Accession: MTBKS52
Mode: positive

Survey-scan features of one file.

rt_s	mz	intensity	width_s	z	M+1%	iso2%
914	103.955	2.0e1	4	-	-	-
914	513.502	2.9e1	7	-	-	-
915	526.535	8.7e1	3	-	-	-
915	630.581	6.4e1	4	-	-	-
915	616.573	5.7e1	4	-	-	-
915	614.589	5.4e1	4	-	-	-
915	674.656	4.7e1	4	-	-	-
915	645.686	2.2e1	3	-	-	-
916	480.450	5.0e1	4	-	-	-
916	224.992	4.0e1	3	-	-	-
916	115.968	3.1e1	3	-	-	-
916	607.589	4.9e1	8	-	-	-
916	623.647	4.4e1	5	-	-	-
916	504.456	3.7e1	4	-	-	-
917	110.520	2.2e1	4	-	-	-
917	483.530	1.2e1	4	-	-	-
917	494.476	7.9e1	11	-	-	-
917	393.804	2.0e1	5	-	-	-
918	633.603	3.9e1	3	-	-	-
918	165.992	2.4e1	3	-	-	-
918	145.958	6.5e1	6	-	-	-
919	525.514	6.3e1	8	-	-	-
919	589.573	5.4e1	5	-	-	-
919	243.886	5.1e1	3	-	-	-
919	649.648	4.8e1	5	-	-	-
919	114.015	3.6e1	5	-	-	-
919	669.643	2.7e1	4	-	-	-
919	456.431	2.0e1	6	-	-	-
919	744.752	1.8e1	5	-	-	-
920	607.620	4.6e1	6	-	-	-
920	313.914	3.6e1	3	-	-	-
920	111.278	2.2e1	13	-	-	-
920	102.089	1.8e1	3	-	-	-
920	558.502	5.8e1	3	-	-	-
920	480.451	5.7e1	3	-	-	-
920	183.978	4.0e1	8	-	-	-
921	608.611	9.0e1	6	-	-	-
921	591.572	7.7e1	7	-	-	-
921	521.489	4.0e1	5	-	-	-
921	636.637	8.0e1	4	-	-	-
922	539.543	6.7e1	6	-	-	-
922	515.428	2.6e1	3	-	-	-
922	113.968	3.0e1	3	-	-	-
923	652.643	3.7e1	4	-	-	-
923	493.434	2.7e1	4	-	-	-
923	496.493	9.1e1	7	-	-	-
923	671.591	5.7e1	5	-	-	-
923	585.554	2.9e1	5	-	-	-
923	110.521	2.7e1	4	-	-	-
923	287.897	2.0e1	7	-	-	-
923	694.605	1.9e1	4	-	-	-
924	496.474	6.8e1	5	-	-	-
924	101.008	3.2e1	5	-	-	-
924	716.711	2.3e1	5	-	-	-
924	609.617	5.7e1	3	-	-	-
924	674.666	5.5e1	4	-	-	-
924	142.995	4.8e1	3	-	-	-
924	103.959	2.4e1	5	-	-	-
925	560.531	9.3e1	4	-	-	-
925	482.475	7.4e1	5	-	-	-
925	643.562	2.5e1	4	-	-	-
925	480.461	4.4e1	3	-	-	-
926	674.648	4.8e1	4	-	-	-
926	511.510	4.8e1	7	-	-	-
926	537.533	8.2e1	5	-	-	-
926	671.577	6.3e1	4	-	-	-
926	547.503	4.6e1	4	-	-	-
926	142.992	4.2e1	4	-	-	-
926	114.018	3.8e1	10	-	-	-
926	668.671	2.2e1	3	-	-	-
926	559.370	1.7e1	5	-	-	-
927	498.501	8.2e1	4	-	-	-
927	567.574	7.6e1	4	-	-	-
927	635.636	5.0e1	8	-	-	-
927	509.493	4.9e1	5	-	-	-
927	478.434	3.9e1	2	-	-	-
927	144.983	8.7e1	7	-	-	-
927	145.957	5.7e1	7	-	-	-
928	183.972	3.6e1	9	-	-	-
929	485.500	2.2e1	3	-	-	-
929	512.516	9.3e1	10	-	-	-
929	101.509	3.7e1	14	-	-	-
930	496.487	9.2e1	3	-	-	-
930	662.656	8.1e1	5	1	66	-
930	572.514	6.6e1	5	-	-	-
930	393.276	6.4e1	7	-	-	-
930	146.977	4.2e1	4	-	-	-
930	413.298	4.0e1	3	-	-	-
930	113.969	2.6e1	7	-	-	-
930	535.518	5.5e1	4	-	-	-
930	624.611	5.1e1	4	-	-	-
930	719.676	1.8e1	2	-	-	-
931	494.475	8.2e1	4	-	-	-
931	692.691	3.7e1	3	-	-	-
932	636.611	6.3e1	4	-	-	-
932	629.569	4.3e1	6	-	-	-
932	593.584	6.7e1	6	-	-	-
932	500.525	3.4e1	5	-	-	-
932	456.442	3.2e1	5	-	-	-
933	454.439	2.9e1	4	-	-	-
933	187.977	1.7e1	4	-	-	-
933	595.571	5.2e1	5	-	-	-
933	724.674	2.1e1	5	-	-	-
934	591.640	3.6e1	7	-	-	-
934	530.474	3.5e1	5	-	-	-
934	508.488	8.8e1	5	-	-	-
934	660.652	7.9e1	3	-	-	-
934	656.577	3.8e1	6	-	-	-
934	154.969	2.6e1	5	-	-	-
934	110.522	2.5e1	6	-	-	-
935	532.490	8.7e1	14	-	-	-
935	523.506	5.3e1	3	-	-	-
935	101.013	3.1e1	9	-	-	-
935	145.960	6.1e1	5	-	-	-
935	623.623	5.5e1	4	-	-	-
935	313.915	2.9e1	3	-	-	-
936	630.590	7.2e1	4	-	-	-
936	100.015	6.1e1	14	-	-	-
936	591.548	5.9e1	7	-	-	-
936	555.562	5.9e1	5	-	-	-
936	393.243	3.0e1	5	-	-	-
936	595.605	6.4e1	5	-	-	-
936	647.603	4.8e1	3	-	-	-
936	631.566	3.1e1	6	-	-	-
937	672.642	6.9e1	8	-	-	-
937	521.495	6.5e1	7	-	-	-
937	644.605	6.7e1	4	-	-	-
937	482.474	6.6e1	6	-	-	-
937	518.470	5.4e1	3	-	-	-
937	520.535	4.0e1	5	-	-	-
937	726.680	2.1e1	4	-	-	-
937	516.511	1.9e1	4	-	-	-
938	676.656	6.6e1	7	-	-	-
938	145.956	4.8e1	4	-	-	-
938	567.580	8.8e1	5	-	-	-
938	541.543	6.0e1	5	-	-	-
939	579.578	8.8e1	5	-	-	-
939	660.639	8.2e1	5	-	-	-
939	628.582	6.8e1	4	-	-	-
939	142.996	3.3e1	4	-	-	-
940	385.363	5.2e1	5	-	-	-
941	498.500	8.0e1	6	-	-	-
941	690.645	4.9e1	5	-	-	-
941	188.983	3.7e1	4	-	-	-
941	783.500	2.5e1	8	-	-	-
942	579.563	8.7e1	3	-	-	-
942	413.278	3.2e1	3	-	-	-
942	140.998	8.6e1	4	-	-	-
942	611.615	5.7e1	3	-	-	-
943	511.537	4.7e1	3	-	-	-
943	484.490	5.8e1	3	-	-	-
943	481.442	2.3e1	3	-	-	-
944	670.574	8.6e1	5	-	-	-
944	652.653	6.1e1	6	-	-	-
944	601.530	3.5e1	4	-	-	-
944	570.589	8.5e1	4	-	-	-
944	600.546	8.0e1	7	-	-	-
944	686.656	5.4e1	3	-	-	-
945	591.558	7.9e1	3	-	-	-
945	557.571	2.4e1	5	-	-	-
946	468.458	4.3e1	4	-	-	-
946	185.983	1.6e1	3	-	-	-
946	601.564	3.6e1	4	-	-	-
947	621.608	6.8e1	4	-	-	-
947	572.529	7.7e1	7	-	-	-
947	633.621	6.1e1	8	-	-	-
948	395.224	6.2e1	4	-	-	-
948	523.495	6.1e1	4	-	-	-
948	603.573	5.9e1	3	-	-	-
948	484.489	6.8e1	4	-	-	-
948	726.676	3.0e1	5	-	-	-
949	492.456	4.5e1	4	-	-	-
949	623.626	6.6e1	3	-	-	-
949	678.686	5.7e1	4	-	-	-
949	663.657	5.0e1	5	-	-	-
950	551.538	9.0e1	4	-	-	-
950	563.531	7.2e1	6	-	-	-
951	644.596	7.2e1	5	-	-	-
951	645.615	4.3e1	4	-	-	-
951	393.306	3.4e1	3	-	-	-
952	158.967	4.5e1	7	-	-	-
952	714.665	3.1e1	7	-	-	-
953	506.468	6.8e1	3	-	-	-
953	485.352	4.9e1	6	-	-	-
953	101.508	2.4e1	7	-	-	-
953	497.488	4.6e1	3	-	-	-
953	519.474	3.1e1	4	-	-	-
953	487.351	2.3e1	6	-	-	-
953	101.011	1.8e1	5	-	-	-
954	546.509	7.8e1	9	-	-	-
954	484.474	6.5e1	4	-	-	-
954	113.968	2.3e1	3	-	-	-
954	684.650	5.5e1	4	-	-	-
954	468.451	4.3e1	4	-	-	-
955	495.466	3.9e1	6	-	-	-
955	692.652	3.7e1	5	-	-	-
955	520.493	9.0e1	5	-	-	-
955	702.698	6.5e1	6	-	-	-
956	672.637	8.5e1	9	-	-	-
956	587.564	4.2e1	4	-	-	-
